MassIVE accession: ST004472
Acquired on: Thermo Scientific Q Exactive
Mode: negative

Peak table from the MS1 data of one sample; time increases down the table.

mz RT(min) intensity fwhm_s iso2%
267.090 2.75 6.0e5 28 -
325.183 2.75 4.4e5 6 -
225.025 2.75 3.4e5 5 -
586.512 2.75 3.4e5 7 -
463.307 2.75 2.7e5 5 -
243.196 2.75 2.5e5 5 -
485.384 2.75 2.1e5 10 -
401.200 2.75 2.0e5 7 -
715.608 2.75 2.0e5 4 -
237.149 2.75 1.9e5 4 -
207.012 2.75 1.3e5 3 -
420.296 2.76 9.5e5 6 -
390.547 2.76 5.8e5 4 -
112.955 2.76 5.2e5 7 -
265.148 2.76 3.8e5 6 -
418.054 2.76 3.7e5 5 -
429.195 2.76 3.7e5 5 -
609.509 2.76 3.2e5 7 -
203.002 2.76 3.1e5 5 -
112.971 2.76 2.8e5 3 -
171.012 2.76 2.6e5 4 -
283.987 2.76 2.4e5 4 -
95.980 2.76 2.4e5 19 -
124.991 2.76 2.3e5 1 -
327.959 2.76 2.1e5 5 -
230.013 2.76 1.7e5 2 -
557.333 2.76 1.7e5 2 -
481.256 2.76 1.6e5 3 -
312.171 2.76 1.5e5 2 -
659.546 2.76 7.5e5 5 -
246.007 2.76 7.2e5 7 -
373.258 2.76 6.4e5 6 -
372.274 2.76 5.7e5 7 -
309.101 2.76 4.5e5 5 -
412.343 2.76 4.0e5 5 -
258.991 2.76 3.9e5 6 -
368.246 2.76 3.6e5 5 -
283.109 2.76 3.0e5 5 -
297.153 2.76 2.8e5 3 -
509.122 2.76 2.7e5 6 -
299.119 2.76 2.4e5 2 -
358.304 2.76 2.3e5 6 -
695.563 2.76 2.3e5 2 -
281.059 2.76 2.2e5 1 -
441.229 2.76 2.0e5 4 -
100.737 2.76 1.9e5 3 -
305.096 2.76 1.8e5 2 -
215.092 2.76 1.8e5 1 -
474.388 2.76 1.7e5 3 -
366.250 2.77 9.4e5 5 -
613.540 2.77 9.3e5 9 -
392.265 2.77 7.9e5 6 -
172.991 2.77 6.2e5 8 -
687.578 2.77 6.0e5 4 -
297.620 2.77 4.6e5 7 -
487.400 2.77 3.3e5 9 -
401.291 2.77 3.1e5 6 -
379.015 2.77 3.0e5 9 -
473.165 2.77 2.4e5 3 -
120.016 2.77 2.0e5 31 -
457.227 2.77 1.9e5 2 -
633.509 2.77 1.8e5 3 -
140.986 2.77 1.6e5 3 -
82.954 2.77 3.5e5 6 -
137.024 2.77 3.0e5 4 -
652.294 2.77 2.5e5 5 -
848.381 2.77 1.7e5 6 -
473.283 2.77 1.7e5 3 -
229.958 2.77 1.7e5 10 -
145.040 2.77 1.5e5 2 -
417.056 2.78 7.9e5 4 -
376.269 2.78 5.0e5 6 -
116.928 2.78 3.4e5 6 -
423.686 2.78 3.2e5 3 -
298.116 2.78 2.7e5 6 -
667.532 2.78 2.6e5 3 -
599.245 2.78 2.4e5 2 -
305.048 2.78 1.8e5 2 -
191.107 2.78 1.7e5 12 -
265.138 2.78 5.0e5 4 -
283.113 2.78 2.2e5 3 -
611.525 2.78 2.0e5 6 -
80.965 2.78 1.9e5 4 -
579.389 2.78 1.6e5 2 -
285.207 2.78 1.5e5 11 -
120.020 2.78 1.5e5 2 -
417.587 2.79 6.2e5 3 -
660.549 2.79 4.2e5 4 -
133.991 2.79 2.6e5 2 -
453.203 2.79 2.4e5 4 -
344.157 2.79 2.2e5 11 -
287.105 2.79 2.0e5 2 -
447.133 2.79 1.6e5 4 -
297.614 2.79 8.3e5 5 -
585.509 2.79 6.9e5 8 -
93.034 2.79 4.5e5 7 -
297.243 2.79 4.5e5 5 -
530.278 2.79 4.2e5 5 -
503.207 2.79 4.0e5 5 -
352.321 2.79 1.8e5 2 -
349.202 2.79 1.6e5 2 -
79.957 2.79 1.5e5 8 -
309.134 2.79 1.4e5 9 -
97.450 2.79 1.4e5 5 -
410.222 2.79 1.3e5 6 -
223.134 2.80 6.0e5 8 -
451.305 2.80 4.3e5 6 -
371.281 2.80 3.6e5 6 -
357.206 2.80 3.2e5 5 -
503.717 2.80 2.1e5 2 -
451.205 2.80 2.1e5 4 -
166.050 2.80 1.5e5 3 -
391.544 2.80 1.4e5 5 -
297.047 2.80 7.5e5 6 -
255.360 2.80 3.2e5 3 -
122.033 2.80 2.5e5 14 -
228.204 2.80 1.7e5 3 -
265.074 2.81 8.3e5 63 -
376.280 2.81 7.5e5 7 -
262.002 2.81 1.7e5 3 -
154.014 2.81 1.5e5 10 -
84.951 2.81 1.5e5 7 -
449.173 2.81 8.0e5 4 34
87.008 2.81 6.2e5 1 -
145.050 2.81 4.7e5 4 -
547.294 2.81 4.0e5 8 -
803.493 2.81 3.6e5 3 -
472.895 2.81 2.9e5 5 -
199.134 2.81 2.4e5 13 -
298.046 2.81 2.0e5 4 -
219.102 2.81 1.9e5 4 -
377.234 2.81 1.7e5 10 -
252.884 2.81 1.6e5 2 -
419.210 2.81 1.4e5 5 -
197.118 2.81 1.3e5 6 -
387.274 2.81 1.3e5 2 -
457.186 2.82 6.4e5 5 -
133.066 2.82 3.3e5 5 -
473.539 2.82 2.4e5 5 -
428.337 2.82 1.7e5 7 -
359.207 2.82 1.3e5 7 -
395.207 2.82 1.2e5 3 -
493.122 2.82 7.5e5 4 94
827.400 2.82 6.5e5 3 -
771.504 2.82 4.8e5 4 -
473.547 2.82 3.6e5 4 -
201.113 2.82 2.6e5 5 -
447.062 2.82 2.3e5 5 -
165.055 2.82 1.7e5 6 -
479.337 2.82 1.5e5 5 -
299.043 2.82 1.5e5 3 -
452.308 2.82 1.4e5 3 -
198.113 2.82 1.3e5 7 -
384.148 2.82 1.3e5 2 -
831.525 2.82 1.3e5 3 -
297.280 2.82 1.2e5 2 -
85.029 2.83 3.9e5 9 -
461.347 2.83 3.8e5 5 -
459.368 2.83 3.2e5 5 -
470.729 2.83 2.4e5 2 -
315.254 2.83 2.4e5 8 -
351.146 2.83 2.2e5 11 -
804.498 2.83 1.9e5 3 -
329.190 2.83 1.9e5 4 -
254.882 2.83 1.5e5 4 -
356.675 2.83 1.3e5 3 -
223.097 2.83 1.3e5 7 -
473.890 2.83 1.2e5 3 -
373.045 2.83 4.5e5 7 -
313.119 2.83 4.1e5 5 -
459.202 2.83 3.5e5 6 -
333.228 2.83 3.4e5 5 -
476.191 2.83 3.1e5 5 -
519.202 2.83 2.3e5 6 -
547.081 2.83 2.1e5 4 -
194.905 2.83 1.4e5 4 -
669.436 2.83 1.2e5 3 -
260.034 2.83 1.2e5 2 -
183.066 2.84 5.4e5 12 -
415.138 2.84 3.4e5 6 -
403.269 2.84 2.9e5 5 -
239.128 2.84 2.8e5 7 -
455.315 2.84 2.3e5 4 -
887.419 2.84 2.1e5 3 -
299.259 2.84 1.9e5 4 -
577.374 2.84 1.9e5 11 -
131.071 2.84 1.5e5 11 -
504.209 2.84 1.4e5 3 -
387.238 2.84 1.4e5 9 -
277.144 2.84 1.3e5 7 -
304.614 2.84 1.2e5 5 -
379.249 2.84 1.2e5 8 -
697.468 2.84 1.2e5 4 -
87.045 2.84 3.8e5 93 -
264.625 2.84 3.5e5 7 -
151.040 2.84 2.7e5 11 -
97.029 2.84 2.2e5 2 -
373.296 2.84 1.8e5 4 -
86.025 2.84 1.6e5 178 -
293.139 2.84 1.2e5 11 -
486.231 2.84 1.2e5 6 -
139.076 2.84 1.1e5 8 -
175.024 2.85 5.1e5 6 -
115.040 2.85 3.9e5 13 -
472.886 2.85 3.8e5 5 -
215.165 2.85 2.2e5 5 -
180.842 2.85 2.1e5 7 -
431.315 2.85 1.7e5 6 -
446.189 2.85 1.6e5 2 -
382.195 2.85 1.5e5 6 -
421.259 2.85 1.4e5 6 -
277.217 2.85 1.3e5 7 -
359.164 2.85 1.2e5 7 -
96.977 2.85 1.2e5 11 -
265.144 2.85 1.2e5 10 -
169.087 2.85 1.8e5 14 -
127.040 2.85 1.6e5 11 -
118.030 2.85 1.5e5 9 -
445.317 2.85 1.4e5 7 -
267.160 2.85 1.3e5 9 -
217.011 2.85 1.2e5 12 -
115.920 2.86 6.0e5 31 -
76.970 2.86 5.6e5 33 -
533.217 2.86 4.9e5 5 -
136.040 2.86 4.4e5 5 -
113.024 2.86 1.8e5 7 -
225.113 2.86 1.4e5 7 -
309.280 2.86 1.2e5 9 -
445.199 2.86 7.2e5 4 -
488.247 2.86 7.0e5 6 -
381.192 2.86 6.8e5 5 -
445.186 2.86 6.2e5 5 -
505.186 2.86 3.4e5 6 -
100.004 2.86 3.4e5 8 -
227.129 2.86 3.0e5 7 -
270.207 2.86 1.6e5 4 -
281.139 2.86 1.6e5 9 -
542.315 2.86 1.3e5 5 -
926.471 2.87 3.1e5 3 -
162.056 2.87 2.8e5 5 -
492.279 2.87 2.3e5 6 -
283.155 2.87 2.1e5 10 -
209.118 2.87 1.7e5 9 -
479.229 2.87 1.4e5 7 -
255.009 2.87 3.9e5 5 -
447.204 2.87 1.3e5 7 -
215.015 2.88 3.5e5 29 -
178.844 2.88 2.0e5 6 -
923.503 2.88 2.0e5 6 -
187.097 2.88 1.7e5 11 -
156.001 2.88 1.2e5 13 -
521.217 2.88 1.1e5 5 -
460.216 2.88 5.4e5 7 -
514.654 2.88 5.1e5 2 -
490.263 2.88 4.6e5 7 -
448.216 2.88 4.1e5 6 -
478.226 2.88 3.3e5 8 -
241.108 2.88 1.7e5 11 -
512.636 2.88 1.6e5 2 -
227.059 2.88 1.5e5 2 -
325.202 2.88 1.5e5 14 -
142.917 2.89 2.2e5 7 -
157.050 2.89 2.1e5 12 -
361.223 2.89 2.0e5 9 -
155.071 2.89 1.6e5 9 -
226.061 2.89 1.5e5 3 -
269.139 2.89 1.3e5 11 -
203.092 2.89 1.3e5 7 -
149.009 2.89 3.5e5 4 -
417.048 2.89 1.7e5 2 -
462.253 2.89 1.7e5 6 -
211.097 2.89 1.6e5 8 -
503.338 2.89 1.3e5 7 -
112.985 2.89 1.1e5 7 -
464.247 2.90 3.2e5 8 -
166.040 2.90 2.8e5 5 -
88.012 2.90 1.8e5 6 -
140.035 2.90 1.6e5 7 -
173.118 2.90 1.1e5 7 -
461.311 2.90 1.1e5 4 -
461.249 2.90 8.8e5 6 -
313.238 2.90 6.6e5 6 -
446.201 2.90 5.1e5 7 -
574.268 2.90 5.1e5 4 -
113.061 2.90 1.9e5 9 -
143.071 2.90 1.4e5 44 -
130.944 2.91 2.6e5 11 -
167.037 2.91 2.1e5 5 -
431.337 2.91 1.2e5 5 -
270.617 2.91 9.5e5 6 -
513.910 2.91 7.1e5 2 -
491.358 2.91 7.1e5 4 -
351.217 2.91 4.7e5 10 -
704.295 2.91 3.4e5 4 -
333.207 2.91 2.7e5 7 -
331.191 2.91 2.4e5 7 -
279.160 2.91 2.0e5 6 -
353.233 2.91 1.9e5 15 -
140.919 2.91 1.8e5 8 -
185.082 2.91 1.7e5 11 -
157.087 2.91 1.7e5 14 -
405.285 2.91 1.6e5 5 -
183.102 2.91 1.4e5 8 -
224.027 2.91 1.3e5 5 -
702.279 2.91 1.2e5 4 -
147.066 2.92 3.7e5 8 -
297.170 2.92 2.9e5 12 -
340.184 2.92 2.4e5 6 -
185.118 2.92 2.0e5 7 -
317.175 2.92 1.5e5 6 -
199.097 2.92 1.5e5 8 -
127.076 2.92 1.3e5 8 -
171.066 2.92 1.2e5 6 -
514.663 2.93 6.9e5 5 -
479.373 2.93 3.2e5 4 -
681.376 2.93 1.9e5 7 -
512.646 2.93 1.4e5 4 -
417.599 2.93 1.4e5 4 -
239.092 2.93 1.3e5 6 -
287.150 2.93 1.3e5 6 -
466.302 2.93 1.2e5 2 -
260.104 2.94 5.0e5 6 -
209.045 2.94 4.6e5 5 -
462.232 2.94 3.7e5 9 -
241.039 2.94 2.6e5 4 -
535.196 2.94 1.8e5 6 -
544.258 2.94 1.3e5 5 -
171.102 2.94 6.2e5 8 -
438.231 2.94 3.6e5 7 -
135.045 2.94 3.3e5 12 -
347.207 2.94 1.4e5 7 -
436.216 2.95 3.1e5 7 -
97.066 2.95 1.2e5 6 -
365.015 2.95 2.3e5 4 -
885.548 2.95 2.1e5 4 -
462.196 2.95 1.9e5 7 -
166.062 2.95 1.2e5 4 -
136.891 2.96 5.2e5 25 -
146.024 2.96 3.0e5 4 -
206.082 2.96 2.2e5 5 -
434.200 2.96 1.8e5 4 -
857.516 2.96 1.2e5 3 -
357.061 2.96 1.1e5 4 -
101.061 2.96 4.9e5 17 -
194.057 2.96 1.5e5 3 -
277.015 2.96 1.5e5 3 -
414.232 2.96 1.3e5 4 -
299.026 2.97 3.3e5 4 -
353.013 2.97 3.1e5 3 -
549.212 2.97 1.5e5 7 -
339.145 2.97 1.4e5 6 -
345.164 2.97 1.4e5 6 -
467.315 2.97 1.3e5 4 -
439.283 2.97 6.6e5 4 29
99.045 2.97 2.0e5 11 -
355.010 2.97 1.4e5 3 -
192.066 2.98 9.5e5 5 -
449.173 2.98 8.5e5 5 30
408.184 2.98 7.5e5 5 -
412.216 2.98 7.0e5 5 -
291.124 2.98 1.7e5 4 -
333.192 2.98 1.5e5 8 -
469.172 2.98 1.4e5 6 -
305.175 2.98 1.3e5 5 -
229.144 2.98 1.3e5 8 -
301.121 2.98 1.2e5 5 -
228.044 2.98 1.2e5 2 -
504.242 2.98 2.7e5 5 -
511.703 2.98 2.4e5 3 -
400.180 2.98 2.2e5 4 -
278.153 2.98 2.0e5 3 -
840.574 2.98 1.6e5 3 -
502.284 2.98 1.6e5 3 -
295.155 2.98 1.5e5 17 -
503.132 2.98 1.4e5 3 -
403.189 2.98 1.3e5 5 -
406.169 2.98 1.3e5 5 -
374.175 2.98 1.2e5 2 -
331.142 2.99 7.6e5 3 -
204.066 2.99 4.1e5 6 -
451.213 2.99 4.1e5 3 -
299.186 2.99 2.6e5 6 -
342.134 2.99 2.0e5 3 -
98.025 2.99 1.9e5 56 -
552.329 2.99 1.8e5 5 -
283.191 2.99 1.6e5 6 -
621.340 2.99 1.6e5 4 -
652.383 2.99 1.5e5 4 -
454.227 2.99 1.4e5 5 -
159.066 2.99 1.3e5 5 -
403.234 2.99 1.3e5 5 -
311.150 2.99 1.3e5 3 -
319.027 2.99 1.2e5 4 -
192.049 2.99 7.1e5 6 -
285.207 2.99 6.4e5 4 -
526.294 2.99 5.4e5 5 42
628.362 2.99 5.2e5 4 -
384.185 2.99 4.3e5 4 -
257.176 2.99 3.9e5 3 -
367.212 2.99 3.5e5 5 -
